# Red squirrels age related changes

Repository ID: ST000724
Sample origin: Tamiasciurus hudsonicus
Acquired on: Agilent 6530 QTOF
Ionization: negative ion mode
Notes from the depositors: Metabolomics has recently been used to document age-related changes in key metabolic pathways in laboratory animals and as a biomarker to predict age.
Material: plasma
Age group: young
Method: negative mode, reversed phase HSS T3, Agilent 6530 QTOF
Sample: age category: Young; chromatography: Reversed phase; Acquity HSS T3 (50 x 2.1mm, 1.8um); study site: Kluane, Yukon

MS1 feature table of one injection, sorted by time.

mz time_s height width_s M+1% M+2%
699.381 1316 1.4e3 4 - -
305.181 1316 1.3e3 4 - -
369.214 1317 4.0e3 6 - -
305.248 1317 2.5e3 5 - -
596.278 1317 1.6e3 4 - -
319.227 1317 1.6e3 4 - -
624.264 1317 1.2e3 4 51 -
842.548 1317 1.1e3 3 - -
606.303 1317 4.4e3 5 39 -
371.222 1317 2.5e3 4 - -
385.215 1317 1.2e3 4 - -
433.298 1318 3.1e3 2 27 -
465.288 1318 2.9e3 4 41 -
467.302 1318 2.6e3 6 48 -
385.294 1318 1.2e3 5 - -
674.293 1318 1.2e3 6 - -
697.364 1318 1.8e3 10 - -
479.327 1318 1.6e3 4 - -
293.211 1318 1.4e3 3 - -
595.291 1318 1.2e3 7 - -
432.297 1318 1.1e3 5 - -
455.251 1319 3.2e3 13 - -
498.317 1319 2.7e3 3 - -
488.304 1319 1.5e3 3 - -
102.948 1319 1.5e3 3 - -
469.308 1319 1.2e3 4 - -
163.897 1319 2.9e3 12 - -
248.961 1319 2.4e3 11 - -
433.294 1319 2.1e3 4 39 -
328.162 1319 1.4e3 11 - -
868.568 1319 1.2e3 4 48 -
619.419 1320 4.1e3 5 41 -
896.533 1320 3.4e3 3 65 -
690.276 1320 3.4e3 4 - -
768.294 1320 2.2e3 4 38 -
762.277 1320 1.8e3 4 50 -
816.564 1320 1.8e3 2 - -
692.277 1320 1.1e3 5 - -
712.261 1320 2.4e3 4 25 -
449.292 1320 1.4e3 8 - -
192.929 1320 1.2e3 9 - -
758.268 1320 1.1e3 6 - -
694.288 1321 3.6e3 4 37 -
389.253 1321 2.8e3 4 27 -
279.231 1321 2.0e3 5 - -
880.568 1321 1.2e3 5 - -
361.238 1322 4.5e3 5 28 -
129.936 1322 4.2e3 7 - -
899.592 1322 1.7e3 3 66 -
159.947 1322 1.5e3 6 - -
714.265 1322 1.1e3 7 - -
314.119 1322 6.3e3 3 24 -
173.926 1322 5.5e3 5 - -
337.238 1322 5.3e3 3 22 -
325.236 1322 3.4e3 3 - -
317.214 1322 2.9e3 3 32 -
674.273 1322 2.3e3 4 - -
179.055 1322 2.3e3 7 - -
595.299 1322 2.2e3 6 - -
285.117 1322 2.0e3 2 - -
161.045 1322 1.7e3 6 - -
368.245 1322 1.5e3 5 - -
598.249 1322 1.5e3 3 - -
953.570 1322 1.3e3 3 79 -
217.951 1322 1.2e3 4 - -
225.062 1322 1.2e3 10 - -
151.039 1322 1.1e3 5 - -
648.283 1322 1.1e3 6 - -
451.302 1322 1.1e3 5 - -
381.259 1323 6.8e3 5 23 -
594.304 1323 4.6e3 4 - -
957.594 1323 3.6e3 3 45 -
119.908 1323 2.5e3 12 - -
685.393 1323 2.5e3 3 43 -
379.261 1323 2.4e3 6 - -
660.261 1323 2.4e3 4 - -
646.291 1323 2.4e3 4 - -
724.305 1323 2.4e3 4 - -
117.929 1323 2.1e3 6 - -
534.237 1323 2.0e3 3 - -
576.204 1323 1.8e3 4 46 -
215.033 1323 1.8e3 10 - -
602.303 1323 1.7e3 3 - -
146.925 1323 1.6e3 10 - -
662.291 1323 1.5e3 4 - -
653.382 1323 1.5e3 3 - -
98.939 1323 1.8e3 6 - -
981.593 1323 1.5e3 3 - -
467.309 1323 1.4e3 6 - -
977.563 1323 1.4e3 2 42 -
165.894 1323 1.2e3 13 - -
118.927 1323 1.1e3 11 - -
498.318 1324 2.7e3 4 - -
583.320 1324 2.2e3 3 - -
591.351 1324 2.1e3 3 - -
584.284 1324 1.9e3 5 - -
438.261 1324 1.8e3 4 - -
460.364 1324 1.6e3 3 - -
582.274 1324 1.4e3 3 - -
619.289 1324 1.2e3 14 - -
600.211 1324 1.4e3 4 - -
407.285 1325 3.0e3 5 43 -
279.163 1325 2.5e3 7 - -
309.172 1325 1.9e3 13 - -
389.162 1325 1.8e3 3 - -
469.317 1325 3.9e3 3 34 -
552.328 1325 3.5e3 3 44 -
403.209 1326 2.1e3 3 - -
931.518 1326 1.8e3 29 - -
575.358 1326 1.6e3 5 - -
357.265 1326 3.6e3 2 34 -
333.223 1326 2.8e3 5 - -
365.231 1326 2.7e3 3 - -
435.309 1326 1.7e3 11 - -
461.324 1326 1.3e3 2 - -
421.294 1326 1.3e3 4 - -
700.306 1327 6.1e3 2 - -
840.506 1327 3.6e3 3 44 -
269.212 1327 2.8e3 3 - -
624.286 1327 2.7e3 2 - -
816.573 1327 2.6e3 3 61 -
694.289 1327 2.6e3 4 - -
690.277 1327 2.1e3 2 - -
768.292 1327 1.9e3 2 - -
636.262 1327 6.7e3 6 47 14
227.201 1327 4.7e3 3 22 -
790.528 1327 2.5e3 3 41 -
868.573 1327 2.3e3 3 - -
621.366 1327 2.3e3 3 - -
401.290 1327 1.7e3 6 - -
213.185 1328 2.9e3 3 - -
447.192 1328 2.5e3 3 26 41
401.184 1328 1.1e3 4 - -
382.182 1329 4.4e3 5 - -
386.198 1329 4.2e3 4 - -
652.436 1329 2.7e3 3 - -
653.440 1329 2.0e3 3 - -
399.187 1329 2.9e3 5 44 -
591.340 1329 2.1e3 5 - -
886.573 1330 1.9e3 7 59 -
866.587 1330 1.2e3 3 - -
660.263 1330 1.1e3 7 - -
953.566 1330 5.5e3 3 - -
798.524 1330 3.5e3 3 44 -
528.309 1330 2.3e3 6 - -
279.231 1330 2.2e3 5 - -
363.250 1330 2.1e3 5 - -
674.281 1330 1.6e3 5 - -
977.566 1331 4.0e3 3 65 -
576.205 1331 2.9e3 3 42 -
440.188 1331 1.2e3 7 - -
431.317 1331 6.2e3 3 - -
547.261 1331 1.8e3 2 - -
490.298 1331 1.5e3 5 - -
357.224 1331 1.3e3 3 - -
587.357 1331 1.2e3 3 - -
469.318 1332 5.7e3 3 - -
480.314 1332 5.3e3 3 - -
626.277 1332 4.0e3 4 - -
816.518 1332 2.4e3 4 44 -
225.186 1332 2.2e3 4 - -
451.307 1332 2.1e3 4 - -
614.340 1332 2.0e3 4 - -
470.312 1332 1.7e3 5 - -
670.291 1332 1.7e3 3 35 -
441.320 1332 1.5e3 3 - -
530.503 1332 1.4e3 2 - -
351.253 1332 2.9e3 3 - -
455.255 1332 2.0e3 6 33 -
249.178 1332 1.6e3 4 - -
532.926 1332 1.4e3 9 - -
380.263 1332 1.1e3 8 - -
947.608 1332 1.1e3 2 - -
599.306 1332 1.1e3 3 - -
397.294 1333 5.0e3 3 29 -
571.325 1333 4.3e3 3 - -
844.574 1333 2.0e3 3 48 -
573.326 1333 1.6e3 3 - -
366.269 1333 1.3e3 3 - -
870.576 1333 1.2e3 4 - -
667.297 1333 1.2e3 3 - -
622.291 1333 3.4e3 6 - -
700.307 1333 3.1e3 5 37 -
305.248 1333 2.0e3 4 - -
868.563 1333 1.7e3 4 69 -
624.283 1333 1.5e3 6 - -
331.262 1333 1.5e3 4 - -
427.194 1333 1.4e3 3 - -
132.937 1333 1.3e3 2 - -
309.176 1333 1.2e3 6 - -
375.254 1334 6.4e3 3 25 -
213.185 1334 4.9e3 3 - -
257.212 1334 3.8e3 3 - -
595.382 1334 2.9e3 4 - -
624.289 1334 1.9e3 4 - -
281.171 1334 1.7e3 3 - -
342.114 1334 1.6e3 3 - -
433.291 1334 1.3e3 3 - -
119.908 1334 2.0e3 6 - -
319.160 1334 1.9e3 7 - -
690.280 1334 1.5e3 3 - -
180.972 1334 1.3e3 5 - -
580.316 1335 6.1e3 4 - -
381.260 1335 5.5e3 5 28 -
582.317 1335 2.8e3 3 - -
136.893 1335 1.5e3 5 - -
648.306 1335 1.1e3 3 - -
215.033 1335 1.1e3 6 - -
174.955 1335 3.8e3 6 - -
489.357 1335 3.3e3 2 - -
658.333 1335 3.2e3 4 35 -
163.897 1335 2.6e3 6 - -
285.210 1335 2.1e3 4 - -
98.939 1335 2.0e3 5 - -
117.929 1335 1.8e3 6 - -
883.590 1335 1.6e3 3 - -
242.943 1335 1.2e3 4 - -
319.264 1336 6.4e3 3 28 -
385.237 1336 5.5e3 3 - -
134.892 1336 3.7e3 6 - -
369.239 1336 3.0e3 3 - -
681.386 1336 2.3e3 5 - -
389.161 1336 2.3e3 7 - -
128.949 1336 2.0e3 6 - -
851.485 1336 1.7e3 2 - -
401.227 1336 1.6e3 4 - -
328.161 1336 1.5e3 5 - -
164.926 1336 1.2e3 4 - -
115.922 1336 1.2e3 6 - -
361.235 1336 3.0e3 3 - -
464.280 1336 2.3e3 3 - -
733.379 1336 1.6e3 4 - -
598.291 1337 6.1e3 3 - -
676.303 1337 5.2e3 3 - -
600.290 1337 2.0e3 5 - -
666.279 1337 2.0e3 4 - -
744.293 1337 1.9e3 3 - -
414.195 1337 1.3e3 6 - -
523.317 1337 1.1e3 5 - -
614.345 1337 6.6e3 3 52 -
612.262 1337 6.3e3 6 - -
834.586 1337 5.0e3 2 - -
816.509 1337 4.5e3 6 52 -
487.297 1337 3.5e3 3 25 -
477.272 1337 3.3e3 2 - -
623.369 1337 3.1e3 4 - -
792.576 1337 2.9e3 3 52 -
670.290 1337 2.5e3 7 40 -
461.326 1337 2.4e3 4 35 -
904.608 1337 1.9e3 2 54 -
629.519 1337 1.1e3 3 42 -
426.169 1338 1.3e3 5 - -
741.543 1338 1.3e3 3 68 -
343.083 1338 2.8e3 4 - -
526.295 1339 5.0e3 3 33 15
255.229 1339 1.8e3 4 - -
542.626 1339 1.1e3 3 - -
661.433 1339 6.9e3 3 40 12
542.543 1339 2.3e3 4 - -
271.228 1340 5.1e3 3 19 -
794.540 1340 4.3e3 3 56 16
645.494 1340 3.0e3 3 40 -
631.477 1340 2.8e3 3 45 -
520.268 1340 2.2e3 4 - -
822.582 1340 1.4e3 3 - -
349.238 1340 1.2e3 6 - -
973.628 1341 5.4e3 3 50 26
275.202 1341 3.6e3 4 19 -
512.342 1341 2.1e3 3 - -
295.227 1341 2.1e3 4 - -
421.299 1341 2.1e3 5 - -
546.285 1341 2.0e3 2 - -
487.333 1341 2.0e3 4 - -
635.345 1341 1.4e3 4 - -
342.268 1341 1.1e3 4 - -
676.302 1342 5.7e3 4 39 12
423.311 1342 5.5e3 4 - -
997.628 1342 3.5e3 4 65 -
738.278 1342 1.7e3 4 - -
259.148 1342 1.7e3 3 - -
666.279 1342 1.2e3 5 - -
460.283 1342 3.0e3 4 - -
800.511 1342 2.9e3 4 54 28
648.307 1342 2.7e3 3 35 43
365.268 1342 2.7e3 3 23 -
850.528 1342 2.7e3 4 50 -
726.325 1342 2.5e3 4 40 -
313.272 1342 2.1e3 4 - -
670.388 1342 1.9e3 3 - -
599.311 1342 1.7e3 8 - -
744.295 1342 1.7e3 4 - -
145.926 1342 1.4e3 7 - -
866.523 1342 1.4e3 4 - -
425.322 1342 1.3e3 4 - -
380.135 1342 1.2e3 4 - -
455.255 1342 1.1e3 2 - -
578.347 1343 4.8e3 3 - -
173.927 1343 3.0e3 11 - -
409.304 1343 3.0e3 3 - -
129.936 1343 2.8e3 20 - -
325.273 1343 2.6e3 5 - -
163.897 1343 2.6e3 5 - -
662.278 1343 2.2e3 4 55 -
275.198 1343 1.8e3 3 - -
146.925 1343 1.6e3 24 - -
389.162 1343 1.4e3 5 - -
369.243 1343 3.1e3 4 27 -
174.955 1343 3.0e3 5 - -
241.217 1343 2.3e3 5 - -
375.254 1343 2.1e3 5 - -
119.908 1343 1.9e3 4 - -
117.928 1343 1.8e3 6 - -
579.358 1343 1.6e3 3 - -
136.891 1343 1.6e3 4 - -
720.311 1343 1.3e3 5 - -
709.304 1343 1.3e3 2 - -
159.946 1343 1.2e3 6 - -
526.295 1344 6.0e3 3 - -
373.167 1344 5.2e3 9 21 -
239.201 1344 2.6e3 8 - -
341.269 1344 2.2e3 3 - -
407.282 1344 1.8e3 4 - -
389.269 1344 1.6e3 6 - -
465.322 1344 1.5e3 2 - -
433.295 1344 1.4e3 4 - -
110.976 1344 1.3e3 7 - -
449.318 1344 1.3e3 5 - -
102.935 1344 1.2e3 4 - -
328.163 1344 1.2e3 5 - -
584.352 1344 1.2e3 3 - -
857.521 1344 1.1e3 20 - -
692.294 1344 2.1e3 3 - -
505.350 1344 2.0e3 3 - -
811.537 1344 1.5e3 2 - -
622.327 1344 1.3e3 3 - -
994.708 1345 1.9e3 3 66 -
764.290 1345 1.2e3 6 - -
377.445 1345 1.2e3 10 - -
842.523 1345 2.2e3 7 51 34
469.270 1345 1.3e3 6 - -
466.300 1346 2.1e3 7 - -
568.558 1346 1.9e3 5 - -
463.300 1346 1.8e3 2 - -
134.865 1346 1.7e3 4 - -
305.334 1346 1.6e3 5 - -
281.249 1346 1.5e3 4 - -
399.276 1347 3.0e3 4 - -
560.323 1347 1.7e3 7 - -
508.250 1347 1.1e3 5 - -
638.278 1347 5.2e3 7 45 -
957.598 1347 3.4e3 3 - -
696.303 1347 2.7e3 6 - -
946.672 1347 2.3e3 3 65 -
714.281 1347 2.1e3 7 37 -
578.218 1347 2.0e3 4 - -
385.240 1347 2.0e3 2 - -
702.323 1348 6.0e3 6 34 -
301.217 1348 4.7e3 3 - -
447.309 1348 2.2e3 4 31 -
409.297 1348 1.8e3 4 - -
987.643 1348 1.6e3 6 57 -
832.515 1348 1.5e3 10 54 -
822.557 1348 1.2e3 3 - -
624.307 1348 5.7e3 4 38 48
614.275 1348 2.0e3 2 - -
770.309 1348 1.9e3 7 46 -
163.897 1348 1.6e3 8 - -
536.255 1348 1.5e3 3 - -
863.562 1348 1.3e3 22 - -
764.297 1348 1.3e3 6 - -
743.581 1348 1.2e3 14 52 -
694.297 1348 1.1e3 4 - -
525.337 1349 6.7e3 3 35 -
339.215 1349 4.2e3 3 21 -
297.243 1349 3.7e3 4 - -
811.471 1349 3.0e3 4 70 25
792.574 1349 2.3e3 4 54 -
692.296 1349 2.0e3 4 - -
467.330 1349 1.9e3 6 - -
354.150 1349 1.6e3 3 - -
119.907 1349 1.4e3 4 - -
489.325 1349 1.2e3 7 - -
242.942 1349 1.1e3 6 - -
801.443 1349 3.3e3 4 57 51
717.566 1349 2.8e3 2 55 -
457.285 1349 2.6e3 2 28 -
593.277 1349 2.4e3 6 - -
504.302 1349 1.9e3 2 - -
319.159 1349 1.5e3 9 - -
542.330 1349 1.3e3 4 - -
327.126 1350 6.1e3 2 - -
573.492 1350 5.2e3 4 42 15
748.549 1350 3.9e3 3 41 -
346.100 1350 3.5e3 3 - -
134.892 1350 3.2e3 13 - -
357.150 1350 3.0e3 4 - -
285.162 1350 2.7e3 3 - -
377.130 1350 2.3e3 4 - -
539.344 1350 2.0e3 3 - -
608.330 1350 1.7e3 4 - -
